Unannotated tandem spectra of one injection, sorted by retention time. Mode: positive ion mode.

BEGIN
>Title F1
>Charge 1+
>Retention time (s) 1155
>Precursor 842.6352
659.351 / 0.11
783.344 / 1.00
784.464 / 0.38
810.550 / 0.03
END

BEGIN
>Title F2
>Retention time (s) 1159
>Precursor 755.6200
184.073 / 1.00
185.077 / 0.23
186.078 / 0.10
755.620 / 0.03
END

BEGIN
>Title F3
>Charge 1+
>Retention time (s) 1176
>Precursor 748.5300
183.982 / 0.10
266.229 / 0.04
364.201 / 1.00
385.174 / 0.39
607.491 / 0.03
623.448 / 0.05
624.471 / 0.08
730.407 / 0.13
END

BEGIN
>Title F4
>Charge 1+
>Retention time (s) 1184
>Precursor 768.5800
184.015 / 1.00
185.016 / 0.24
186.035 / 0.08
481.293 / 0.02
526.252 / 0.03
527.315 / 0.07
528.369 / 0.04
585.528 / 0.05
627.516 / 0.10
708.507 / 0.02
709.466 / 0.28
END

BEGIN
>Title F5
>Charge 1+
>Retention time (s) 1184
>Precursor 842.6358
184.102 / 0.04
528.435 / 0.04
657.541 / 0.02
659.573 / 0.04
701.288 / 0.03
703.175 / 0.03
707.008 / 0.03
723.387 / 0.04
757.516 / 0.03
775.583 / 0.03
780.493 / 0.03
782.447 / 0.12
783.531 / 1.00
784.630 / 0.74
789.980 / 0.02
806.758 / 0.04
807.789 / 0.03
814.357 / 0.04
817.211 / 0.02
824.617 / 0.09
832.529 / 0.02
END

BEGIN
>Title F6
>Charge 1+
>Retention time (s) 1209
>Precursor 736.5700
183.966 / 1.00
184.955 / 0.30
185.955 / 0.11
END

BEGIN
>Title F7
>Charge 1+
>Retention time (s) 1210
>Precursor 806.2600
146.982 / 0.08
163.060 / 0.03
184.073 / 0.20
223.063 / 0.03
237.079 / 1.00
238.080 / 0.26
239.076 / 0.25
311.098 / 0.05
313.096 / 0.03
601.518 / 0.03
623.501 / 0.14
747.493 / 0.03
END

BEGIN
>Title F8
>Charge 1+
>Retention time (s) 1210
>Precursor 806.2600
183.986 / 0.02
237.008 / 0.15
237.976 / 0.05
239.030 / 0.05
535.051 / 0.02
623.440 / 0.10
746.797 / 0.03
747.434 / 0.35
755.933 / 0.04
757.076 / 1.00
END

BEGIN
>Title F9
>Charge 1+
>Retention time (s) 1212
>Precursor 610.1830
147.066 / 0.05
149.045 / 0.14
221.085 / 0.31
239.095 / 0.09
266.999 / 0.10
281.051 / 0.20
285.010 / 0.19
299.062 / 0.13
326.966 / 0.03
344.977 / 0.04
355.070 / 1.00
400.985 / 0.15
415.037 / 0.11
418.995 / 0.05
489.056 / 0.03
END

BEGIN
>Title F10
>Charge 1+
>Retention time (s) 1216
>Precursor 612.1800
147.066 / 0.08
149.045 / 0.24
221.085 / 0.36
222.085 / 0.10
223.081 / 0.15
239.095 / 0.12
266.999 / 0.10
268.996 / 0.10
281.052 / 0.18
282.052 / 0.10
283.048 / 0.15
285.010 / 0.23
286.010 / 0.08
287.007 / 0.19
299.062 / 0.14
301.060 / 0.10
355.070 / 0.65
356.070 / 0.34
357.068 / 1.00
401.984 / 0.07
402.982 / 0.20
417.036 / 0.15
END

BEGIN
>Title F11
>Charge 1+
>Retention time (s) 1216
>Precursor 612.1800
221.061 / 0.04
223.100 / 0.02
281.086 / 0.03
283.068 / 0.04
355.025 / 0.63
356.033 / 0.38
357.054 / 1.00
371.136 / 0.03
372.170 / 0.02
373.084 / 0.06
579.000 / 0.07
595.021 / 0.04
END

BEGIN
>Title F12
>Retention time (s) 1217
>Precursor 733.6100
125.000 / 0.02
184.073 / 1.00
185.077 / 0.25
186.078 / 0.11
END

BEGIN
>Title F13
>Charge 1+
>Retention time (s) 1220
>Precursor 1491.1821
713.596 / 0.02
714.599 / 0.02
731.524 / 0.52
732.538 / 0.47
745.650 / 0.03
746.625 / 0.03
759.924 / 0.04
760.546 / 0.85
761.526 / 0.77
774.513 / 0.07
775.572 / 0.07
884.588 / 0.02
943.604 / 0.93
944.574 / 1.00
END

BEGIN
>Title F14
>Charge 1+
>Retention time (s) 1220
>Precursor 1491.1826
731.559 / 0.55
745.547 / 0.03
760.533 / 0.89
774.661 / 0.09
914.635 / 0.02
943.567 / 1.00
END

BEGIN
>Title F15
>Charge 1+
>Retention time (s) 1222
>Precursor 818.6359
184.075 / 0.17
690.261 / 0.05
750.658 / 0.02
758.738 / 0.03
759.508 / 0.25
760.522 / 1.00
END

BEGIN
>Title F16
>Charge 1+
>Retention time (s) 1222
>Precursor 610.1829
147.066 / 0.05
149.045 / 0.18
221.084 / 0.35
225.043 / 0.03
239.095 / 0.10
266.999 / 0.14
281.051 / 0.23
285.010 / 0.28
299.062 / 0.16
326.967 / 0.04
344.976 / 0.05
355.070 / 1.00
400.984 / 0.18
415.037 / 0.12
418.996 / 0.05
489.054 / 0.02
END

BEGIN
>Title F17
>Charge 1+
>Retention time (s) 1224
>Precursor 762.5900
183.982 / 1.00
184.966 / 0.28
185.991 / 0.10
END

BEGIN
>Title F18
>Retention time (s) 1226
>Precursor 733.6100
184.029 / 1.00
185.011 / 0.32
186.030 / 0.12
715.579 / 0.18
END

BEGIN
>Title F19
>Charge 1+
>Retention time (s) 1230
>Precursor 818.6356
184.088 / 0.34
505.498 / 0.02
526.322 / 0.03
527.373 / 0.02
552.395 / 0.04
635.701 / 0.02
676.233 / 0.04
677.272 / 0.10
690.531 / 0.04
758.419 / 0.04
759.627 / 0.34
760.570 / 1.00
END

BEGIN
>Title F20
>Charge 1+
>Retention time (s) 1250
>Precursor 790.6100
125.000 / 0.03
184.073 / 1.00
185.077 / 0.40
186.078 / 0.41
187.081 / 0.09
END

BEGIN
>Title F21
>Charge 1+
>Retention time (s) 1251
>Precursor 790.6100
183.978 / 1.00
184.983 / 0.45
186.028 / 0.41
187.038 / 0.10
END

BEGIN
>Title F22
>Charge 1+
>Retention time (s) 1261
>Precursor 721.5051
184.074 / 1.00
185.026 / 0.26
198.254 / 0.06
280.320 / 0.16
300.963 / 0.03
377.068 / 0.05
427.344 / 0.03
434.238 / 0.02
441.184 / 0.09
579.578 / 0.06
580.605 / 0.09
596.618 / 0.19
597.605 / 0.39
660.487 / 0.03
661.685 / 0.15
663.690 / 0.11
664.786 / 0.08
674.474 / 0.02
677.563 / 0.08
685.485 / 0.05
702.691 / 0.07
704.992 / 0.03
END

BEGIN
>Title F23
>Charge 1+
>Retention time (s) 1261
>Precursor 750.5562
95.086 / 0.03
146.982 / 1.00
147.117 / 0.02
164.007 / 0.03
184.073 / 0.74
185.077 / 0.16
186.078 / 0.06
263.238 / 0.03
266.288 / 0.03
359.255 / 0.04
361.274 / 0.07
364.261 / 0.03
387.289 / 0.19
445.423 / 0.03
495.269 / 0.03
533.274 / 0.03
551.327 / 0.06
603.534 / 0.11
604.539 / 0.35
607.378 / 0.03
625.516 / 0.17
626.521 / 0.52
END

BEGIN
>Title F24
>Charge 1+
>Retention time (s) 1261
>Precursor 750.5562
184.021 / 0.11
185.048 / 0.02
359.264 / 0.02
364.201 / 0.11
387.217 / 0.04
390.180 / 0.08
392.287 / 0.05
496.181 / 0.02
603.473 / 0.03
604.558 / 0.04
609.563 / 0.02
625.467 / 1.00
626.451 / 0.95
663.339 / 0.07
706.364 / 0.03
707.487 / 0.03
732.607 / 0.03
END

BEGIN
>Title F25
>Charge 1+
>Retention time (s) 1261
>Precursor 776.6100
183.964 / 1.00
184.968 / 0.24
186.010 / 0.08
387.190 / 0.04
390.286 / 0.11
652.558 / 0.05
733.370 / 0.03
758.457 / 0.03
END

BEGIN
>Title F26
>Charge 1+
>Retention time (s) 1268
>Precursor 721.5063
125.000 / 0.02
184.073 / 1.00
185.077 / 0.26
186.078 / 0.13
END

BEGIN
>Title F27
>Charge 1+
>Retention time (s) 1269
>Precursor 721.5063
184.030 / 1.00
185.079 / 0.28
186.088 / 0.10
187.015 / 0.02
479.357 / 0.06
480.423 / 0.04
481.361 / 0.02
482.454 / 0.02
596.647 / 0.02
597.582 / 0.05
685.517 / 0.02
702.694 / 0.03
703.580 / 0.04
END

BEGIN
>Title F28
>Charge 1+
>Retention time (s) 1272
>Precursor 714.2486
206.966 / 0.05
222.992 / 0.03
237.023 / 1.00
311.051 / 0.16
337.231 / 0.03
355.023 / 0.09
371.091 / 0.12
378.231 / 0.15
385.061 / 0.06
429.067 / 0.03
445.059 / 0.06
459.137 / 0.06
533.146 / 0.03
607.215 / 0.02
END

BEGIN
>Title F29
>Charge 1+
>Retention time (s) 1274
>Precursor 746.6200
184.019 / 1.00
185.012 / 0.15
603.501 / 0.04
604.546 / 0.04
605.529 / 0.32
728.579 / 0.12
END

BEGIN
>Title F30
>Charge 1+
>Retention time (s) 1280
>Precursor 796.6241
183.976 / 0.71
184.971 / 0.03
197.983 / 0.08
613.433 / 0.21
737.393 / 1.00
END

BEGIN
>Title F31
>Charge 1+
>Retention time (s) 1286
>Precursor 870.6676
488.308 / 0.03
490.305 / 0.08
514.248 / 0.02
528.324 / 0.02
573.309 / 0.02
605.601 / 0.02
687.591 / 0.04
810.390 / 0.05
811.572 / 0.33
812.576 / 1.00
824.686 / 0.03
825.682 / 0.03
851.672 / 0.02
852.572 / 0.08
853.574 / 0.08
END

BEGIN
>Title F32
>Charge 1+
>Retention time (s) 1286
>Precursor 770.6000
183.987 / 1.00
504.271 / 0.09
564.520 / 0.03
586.474 / 0.02
629.482 / 0.06
709.591 / 0.10
710.480 / 0.90
711.457 / 0.38
END

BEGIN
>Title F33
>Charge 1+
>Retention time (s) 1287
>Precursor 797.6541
184.015 / 1.00
184.960 / 0.11
414.190 / 0.02
614.361 / 0.02
656.219 / 0.03
657.426 / 0.09
675.463 / 0.04
738.475 / 0.12
739.470 / 0.05
755.416 / 0.45
779.594 / 0.09
780.583 / 0.14
END

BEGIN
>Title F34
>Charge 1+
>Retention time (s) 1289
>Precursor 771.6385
183.965 / 1.00
184.971 / 0.14
712.447 / 0.03
753.536 / 0.04
754.521 / 0.14
END

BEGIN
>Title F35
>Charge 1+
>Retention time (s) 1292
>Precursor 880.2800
163.060 / 0.05
223.064 / 0.05
237.079 / 1.00
238.080 / 0.28
239.076 / 0.23
311.098 / 0.06
312.098 / 0.02
313.095 / 0.02
END

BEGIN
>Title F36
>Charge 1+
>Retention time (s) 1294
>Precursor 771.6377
184.014 / 1.00
629.493 / 0.04
630.492 / 0.31
711.493 / 0.06
753.560 / 0.15
END

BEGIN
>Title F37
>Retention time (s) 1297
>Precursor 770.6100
183.978 / 0.50
502.255 / 0.05
629.490 / 1.00
710.487 / 0.11
711.473 / 0.05
END

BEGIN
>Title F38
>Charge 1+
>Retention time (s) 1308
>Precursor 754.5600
361.256 / 0.15
362.232 / 0.27
363.261 / 0.17
392.288 / 0.70
393.279 / 1.00
394.257 / 0.56
613.618 / 0.05
695.521 / 0.03
735.561 / 0.04
736.520 / 0.28
END

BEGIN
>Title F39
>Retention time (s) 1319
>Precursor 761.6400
184.045 / 1.00
185.060 / 0.31
186.071 / 0.12
743.012 / 0.02
743.655 / 0.20
END

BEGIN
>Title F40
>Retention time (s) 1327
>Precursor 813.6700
184.002 / 1.00
185.014 / 0.22
185.986 / 0.06
629.607 / 0.02
752.732 / 0.02
753.485 / 0.14
754.478 / 0.05
794.583 / 0.10
795.614 / 0.17
END

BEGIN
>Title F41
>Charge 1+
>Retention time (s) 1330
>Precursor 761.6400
184.026 / 1.00
185.046 / 0.29
186.014 / 0.12
742.779 / 0.02
743.694 / 0.18
END

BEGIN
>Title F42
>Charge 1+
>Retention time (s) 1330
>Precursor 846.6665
139.016 / 0.05
146.982 / 0.13
159.209 / 0.06
168.897 / 0.05
184.074 / 1.00
185.915 / 0.08
263.945 / 0.05
275.906 / 0.06
405.176 / 0.05
412.898 / 0.06
467.013 / 0.06
542.105 / 0.05
628.153 / 0.06
640.560 / 0.06
641.592 / 0.06
663.577 / 0.07
787.564 / 0.14
792.393 / 0.07
END

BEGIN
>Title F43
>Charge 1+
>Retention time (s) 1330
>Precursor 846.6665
184.055 / 0.03
530.417 / 0.03
531.497 / 0.07
552.390 / 0.02
631.610 / 0.02
641.531 / 0.04
661.784 / 0.04
663.566 / 0.07
664.481 / 0.02
781.636 / 0.02
786.577 / 0.04
787.563 / 1.00
788.595 / 0.96
807.681 / 0.11
808.709 / 0.03
814.570 / 0.02
816.295 / 0.13
817.111 / 0.02
818.137 / 0.04
826.712 / 0.02
828.711 / 0.06
837.176 / 0.05
END

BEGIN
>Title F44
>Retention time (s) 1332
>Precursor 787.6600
184.002 / 1.00
185.021 / 0.24
186.006 / 0.08
768.691 / 0.04
769.569 / 0.19
END

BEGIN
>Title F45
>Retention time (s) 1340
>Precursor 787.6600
184.012 / 1.00
184.987 / 0.25
185.991 / 0.07
768.659 / 0.04
769.614 / 0.17
END

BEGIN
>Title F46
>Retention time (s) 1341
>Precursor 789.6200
184.013 / 1.00
185.015 / 0.11
237.035 / 0.14
238.015 / 0.06
771.686 / 0.02
END

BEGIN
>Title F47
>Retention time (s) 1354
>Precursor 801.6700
184.024 / 1.00
185.002 / 0.20
186.019 / 0.06
782.608 / 0.09
783.619 / 0.19
END

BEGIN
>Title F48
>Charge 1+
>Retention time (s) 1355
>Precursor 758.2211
147.066 / 0.17
149.045 / 0.60
167.056 / 0.07
184.073 / 0.30
207.032 / 0.10
221.085 / 0.49
225.043 / 0.28
239.095 / 0.13
266.999 / 0.07
281.051 / 1.00
285.010 / 0.12
299.062 / 0.69
326.966 / 0.12
341.018 / 0.71
344.977 / 0.15
355.070 / 0.47
359.029 / 0.50
400.984 / 0.06
415.037 / 0.58
429.089 / 0.19
475.004 / 0.08
503.107 / 0.05
END

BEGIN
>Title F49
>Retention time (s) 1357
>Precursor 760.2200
149.045 / 0.20
184.073 / 1.00
221.085 / 0.19
225.043 / 0.08
281.052 / 0.31
282.052 / 0.12
283.049 / 0.17
299.062 / 0.23
300.062 / 0.09
301.059 / 0.10
341.018 / 0.18
342.018 / 0.08
343.016 / 0.14
355.070 / 0.14
356.071 / 0.08
357.068 / 0.13
359.029 / 0.11
361.026 / 0.09
415.038 / 0.15
416.038 / 0.11
417.036 / 0.21
431.087 / 0.12
END

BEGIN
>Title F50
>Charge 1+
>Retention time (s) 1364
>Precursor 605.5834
264.218 / 0.06
265.281 / 0.06
299.210 / 0.69
300.230 / 0.04
345.350 / 0.04
346.320 / 0.74
545.360 / 0.04
569.611 / 0.09
570.545 / 0.82
575.607 / 0.02
586.561 / 0.04
587.563 / 0.27
588.507 / 1.00
END

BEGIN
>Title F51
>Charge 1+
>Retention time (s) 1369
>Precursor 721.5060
118.919 / 0.19
164.124 / 0.18
184.073 / 1.00
198.938 / 0.19
355.235 / 0.16
378.665 / 0.19
380.690 / 0.22
409.384 / 0.17
423.692 / 0.19
495.458 / 0.17
596.588 / 0.34
597.593 / 0.22
603.498 / 0.17
651.661 / 0.23
END

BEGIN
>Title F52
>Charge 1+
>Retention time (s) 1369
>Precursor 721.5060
184.010 / 0.46
283.138 / 0.15
403.318 / 0.14
558.357 / 0.16
590.583 / 0.13
591.427 / 0.19
596.519 / 0.86
597.500 / 0.76
644.553 / 0.15
645.465 / 0.20
660.723 / 0.13
661.480 / 0.77
663.299 / 0.36
675.391 / 0.17
677.459 / 0.12
685.594 / 0.20
686.516 / 0.20
687.600 / 0.13
702.330 / 0.17
703.429 / 1.00
704.372 / 0.48
712.324 / 0.32
END

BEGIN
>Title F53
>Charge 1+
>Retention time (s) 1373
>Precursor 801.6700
184.000 / 1.00
184.987 / 0.19
186.063 / 0.07
782.606 / 0.08
783.599 / 0.17
END

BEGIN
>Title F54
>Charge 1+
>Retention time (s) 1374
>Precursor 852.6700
125.000 / 0.04
184.073 / 1.00
185.077 / 0.21
186.078 / 0.07
669.600 / 0.03
END

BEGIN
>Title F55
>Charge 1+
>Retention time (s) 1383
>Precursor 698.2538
147.066 / 0.15
149.045 / 0.45
167.056 / 0.06
207.032 / 0.20
209.012 / 0.04
221.084 / 1.00
225.043 / 0.59
239.095 / 0.30
281.051 / 0.42
295.103 / 0.35
299.062 / 0.25
313.113 / 0.03
341.018 / 0.02
355.070 / 0.10
369.122 / 0.14
END

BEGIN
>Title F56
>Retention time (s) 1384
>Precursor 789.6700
184.034 / 1.00
185.040 / 0.22
186.024 / 0.10
643.626 / 0.03
664.608 / 0.03
665.626 / 0.13
770.938 / 0.06
771.660 / 0.19
END

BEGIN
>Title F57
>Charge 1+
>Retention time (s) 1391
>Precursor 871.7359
104.106 / 0.07
105.126 / 0.03
118.896 / 0.03
132.121 / 0.03
168.082 / 0.05
184.073 / 1.00
185.077 / 0.10
223.116 / 0.04
235.185 / 0.04
250.120 / 0.10
268.132 / 0.18
296.822 / 0.04
399.368 / 0.03
399.453 / 0.04
424.171 / 0.04
539.578 / 0.05
548.395 / 0.04
551.787 / 0.03
566.312 / 0.04
688.531 / 0.08
793.758 / 0.04
806.097 / 0.04
END

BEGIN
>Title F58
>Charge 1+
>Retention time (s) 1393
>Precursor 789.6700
184.025 / 1.00
185.005 / 0.24
185.979 / 0.07
770.638 / 0.07
771.622 / 0.19
END

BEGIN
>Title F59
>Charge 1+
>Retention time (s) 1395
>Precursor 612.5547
264.187 / 0.03
313.205 / 0.97
339.235 / 0.71
341.225 / 0.04
390.345 / 0.03
577.437 / 1.00
595.369 / 0.66
612.547 / 0.71
END

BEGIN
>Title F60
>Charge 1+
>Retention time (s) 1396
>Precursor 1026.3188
237.001 / 0.14
311.148 / 0.04
533.202 / 0.03
681.213 / 0.05
755.068 / 0.12
975.393 / 0.02
976.594 / 0.31
977.205 / 1.00
END

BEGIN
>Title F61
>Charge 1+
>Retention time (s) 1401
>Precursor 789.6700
183.979 / 1.00
184.968 / 0.27
185.988 / 0.07
770.579 / 0.04
771.560 / 0.18
END

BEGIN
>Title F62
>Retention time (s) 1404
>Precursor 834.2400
147.065 / 0.10
149.045 / 0.30
221.085 / 0.50
222.085 / 0.12
223.081 / 0.09
225.043 / 0.15
239.096 / 0.13
281.051 / 0.43
282.052 / 0.13
283.049 / 0.17
299.062 / 0.32
341.018 / 0.16
343.017 / 0.10
355.070 / 1.00
356.070 / 0.48
357.068 / 0.67
359.029 / 0.10
415.037 / 0.20
416.038 / 0.10
417.035 / 0.18
431.088 / 0.09
631.624 / 0.09
END

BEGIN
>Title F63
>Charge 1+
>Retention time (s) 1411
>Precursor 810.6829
125.000 / 0.02
146.982 / 0.17
184.073 / 1.00
185.077 / 0.04
262.253 / 0.03
263.256 / 0.02
278.284 / 0.03
626.584 / 0.39
627.588 / 0.86
750.576 / 0.18
751.581 / 0.43
END

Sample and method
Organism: Homo sapiens
Mass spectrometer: LTQ Velos ETD
Clinical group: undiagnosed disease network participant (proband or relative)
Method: LC-MS/MS lipidomics, positive mode
Material: blood plasma
Project: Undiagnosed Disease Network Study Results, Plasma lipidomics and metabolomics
